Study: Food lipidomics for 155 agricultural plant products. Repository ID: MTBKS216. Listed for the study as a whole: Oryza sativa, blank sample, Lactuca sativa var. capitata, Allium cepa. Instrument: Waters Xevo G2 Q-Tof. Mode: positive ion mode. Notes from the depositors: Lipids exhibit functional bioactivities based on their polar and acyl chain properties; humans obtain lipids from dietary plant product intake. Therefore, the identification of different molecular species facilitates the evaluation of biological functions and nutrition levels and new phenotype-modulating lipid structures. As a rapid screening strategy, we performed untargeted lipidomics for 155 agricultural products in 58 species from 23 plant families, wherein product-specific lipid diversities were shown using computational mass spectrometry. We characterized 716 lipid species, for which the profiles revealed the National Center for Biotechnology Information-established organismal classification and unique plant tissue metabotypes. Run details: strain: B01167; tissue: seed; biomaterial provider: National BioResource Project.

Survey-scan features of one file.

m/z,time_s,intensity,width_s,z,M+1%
280.264,79,1.1e3,5,-,-
201.115,79,1.0e3,19,-,-
190.963,79,7.4e2,5,-,-
267.230,79,6.2e2,7,-,-
391.283,79,1.1e3,6,-,-
195.138,79,1.0e3,5,-,-
449.106,79,1.0e3,4,-,-
165.090,79,7.2e2,6,-,-
241.218,79,6.8e2,5,-,-
209.082,79,6.0e2,3,-,-
239.163,80,8.2e2,2,-,-
318.192,80,7.9e2,9,-,-
167.112,80,6.9e2,2,-,-
280.163,80,2.0e3,8,-,-
171.149,80,1.2e3,25,-,-
185.081,80,1.1e3,3,-,-
185.116,80,1.0e3,3,-,-
285.168,80,8.5e2,3,-,-
195.099,80,6.1e2,5,-,-
269.247,80,2.0e3,35,-,-
255.157,80,1.4e3,4,-,-
193.125,80,1.1e3,9,-,-
253.139,80,9.4e2,3,-,-
301.142,80,8.7e2,2,-,-
283.152,80,7.8e2,5,-,-
269.178,81,6.8e2,5,-,-
270.253,81,6.4e2,2,-,-
229.106,81,6.3e2,6,-,-
157.088,81,1.7e3,8,-,-
150.028,81,8.6e2,5,-,-
259.152,81,6.6e2,4,-,-
199.100,81,6.4e2,4,-,-
225.151,81,6.4e2,4,-,-
478.291,82,2.1e3,5,-,-
153.087,82,1.5e3,4,-,-
213.151,82,1.3e3,3,-,-
243.124,82,7.5e2,8,-,-
251.186,82,6.9e2,5,-,-
179.109,82,6.5e2,11,-,-
197.154,83,1.1e3,10,-,-
169.124,83,7.2e2,8,-,-
123.116,83,6.4e2,3,-,-
293.176,83,5.6e2,5,-,-
298.270,83,6.1e2,4,-,-
211.134,84,2.0e3,26,-,-
449.106,84,6.8e2,4,-,-
211.098,84,1.1e3,5,-,-
101.061,84,8.0e2,10,-,-
267.156,84,7.7e2,4,-,-
229.144,85,1.4e3,14,-,-
391.286,85,9.5e2,4,-,-
273.175,85,6.2e2,4,-,-
269.175,85,5.8e2,4,-,-
255.125,85,5.8e2,4,-,-
209.122,85,6.6e2,4,-,-
187.096,85,6.2e2,9,-,-
255.231,86,7.3e2,7,-,-
139.052,86,7.3e2,6,-,-
247.230,86,7.1e2,5,-,-
183.141,86,6.1e2,3,-,-
274.168,86,6.6e2,8,-,-
173.082,86,6.4e2,7,-,-
267.126,86,5.8e2,7,-,-
199.168,87,6.7e2,7,-,-
477.274,87,1.5e3,2,1,31
225.154,87,8.6e2,3,-,-
201.115,87,7.6e2,2,-,-
245.143,87,7.4e2,5,-,-
269.143,87,6.7e2,5,-,-
183.102,88,2.3e3,25,-,-
227.201,88,1.2e3,13,-,-
197.156,88,6.2e2,9,-,-
317.206,88,1.7e3,3,-,-
288.182,88,9.7e2,2,-,-
498.255,88,8.3e2,3,-,-
237.185,88,5.8e2,3,-,-
317.219,88,1.2e3,2,-,-
185.082,88,1.1e3,8,-,-
146.979,88,9.9e2,2,-,-
130.161,88,9.2e2,2,-,-
137.097,88,7.4e2,14,-,-
167.112,88,6.6e2,4,-,-
190.959,89,1.4e3,22,-,-
318.198,89,7.3e2,3,-,-
149.932,89,2.2e3,22,-,-
477.281,89,1.7e3,4,-,-
195.140,89,1.0e3,9,-,-
223.141,89,8.0e2,3,-,-
304.180,89,6.6e2,2,-,-
199.165,89,6.1e2,2,-,-
185.120,89,9.8e2,16,-,-
296.230,89,9.7e2,3,-,-
151.099,89,9.4e2,2,-,-
151.147,89,7.2e2,1,-,-
260.150,89,1.1e3,18,-,-
288.177,89,9.0e2,3,-,-
237.148,89,8.7e2,12,-,-
267.144,89,8.0e2,2,-,-
125.098,89,7.0e2,4,-,-
181.123,89,6.3e2,7,-,-
255.159,90,1.3e3,8,-,-
157.087,90,1.1e3,7,-,-
111.082,90,7.0e2,3,-,-
206.090,90,6.7e2,2,-,-
318.300,90,1.4e3,3,-,-
262.165,90,9.1e2,11,-,-
167.067,90,5.8e2,2,-,-
179.140,90,5.6e2,2,-,-
225.112,90,1.2e3,9,-,-
201.120,90,1.1e3,2,-,-
213.149,90,8.8e2,11,-,-
171.106,90,8.4e2,2,-,-
267.235,90,5.6e2,3,-,-
304.171,90,9.5e2,2,-,-
139.053,90,8.7e2,3,-,-
494.321,90,7.9e2,3,-,-
280.161,90,7.9e2,15,-,-
283.267,90,6.6e2,4,-,-
225.185,90,6.5e2,4,-,-
197.152,91,1.0e3,5,-,-
167.104,91,9.6e2,1,-,-
267.112,91,8.9e2,1,-,-
187.130,91,7.5e2,1,-,-
225.150,91,6.5e2,9,-,-
319.225,91,1.6e3,4,-,-
518.328,91,1.4e3,4,-,-
139.076,91,1.3e3,2,-,-
281.242,91,7.0e2,7,-,-
317.210,91,1.2e3,6,-,-
246.173,91,9.0e2,6,-,-
165.090,91,8.8e2,3,-,-
271.225,91,7.1e2,3,-,-
283.153,91,5.8e2,3,-,-
391.277,91,5.6e2,2,-,-
271.157,91,7.5e2,4,-,-
519.310,91,6.5e2,2,-,-
285.174,91,6.3e2,3,-,-
155.108,92,1.4e3,31,-,-
243.124,92,6.8e2,6,-,-
199.099,92,6.5e2,2,-,-
301.220,92,6.5e2,3,-,-
283.158,92,6.4e2,2,-,-
702.520,92,6.1e2,2,-,-
437.350,92,1.4e3,3,-,-
201.114,92,9.0e2,5,-,-
255.198,92,8.3e2,10,-,-
241.215,92,7.7e2,4,-,-
187.097,92,7.5e2,3,-,-
269.250,92,1.7e3,3,-,-
127.075,92,7.7e2,1,-,-
253.179,92,6.7e2,2,-,-
267.121,92,6.1e2,3,-,-
188.958,93,1.4e3,10,-,-
213.110,93,1.4e3,4,-,-
296.233,93,1.3e3,4,-,-
167.106,93,1.3e3,2,-,-
195.101,93,9.3e2,4,-,-
211.101,93,8.3e2,7,-,-
267.158,93,1.0e3,7,-,-
260.159,93,9.6e2,3,-,-
141.091,93,8.1e2,2,-,-
115.076,93,6.8e2,8,-,-
246.135,93,6.7e2,5,-,-
260.151,93,1.4e3,13,-,-
229.145,93,1.3e3,10,-,-
317.204,93,1.2e3,3,-,-
201.112,93,7.6e2,3,-,-
269.140,94,1.1e3,7,-,-
251.165,94,9.2e2,3,-,-
225.113,94,7.9e2,7,-,-
746.566,94,6.4e2,5,-,-
295.191,94,5.6e2,5,-,-
209.118,94,1.1e3,8,-,-
366.338,95,1.6e3,5,-,-
288.189,95,9.8e2,5,-,-
261.245,95,8.4e2,6,-,-
199.094,95,7.5e2,6,-,-
171.152,95,7.4e2,2,-,-
271.190,95,7.4e2,6,-,-
262.165,95,6.8e2,7,-,-
223.134,95,6.8e2,7,-,-
253.140,95,6.5e2,5,-,-
229.102,95,6.3e2,4,-,-
211.097,96,8.4e2,8,-,-
197.118,96,8.1e2,4,-,-
239.163,96,6.9e2,8,-,-
167.109,97,1.0e3,9,-,-
213.152,97,9.7e2,8,-,-
244.158,97,9.3e2,8,-,-
283.161,97,7.6e2,4,-,-
301.170,97,6.7e2,6,-,-
391.285,97,6.8e2,10,-,-
146.983,98,1.1e3,4,-,-
246.169,98,1.1e3,6,-,-
163.133,98,9.6e2,4,-,-
274.165,98,8.1e2,9,-,-
275.260,98,7.2e2,9,-,-
101.063,98,6.8e2,2,-,-
255.230,98,6.1e2,4,-,-
267.122,98,5.6e2,3,-,-
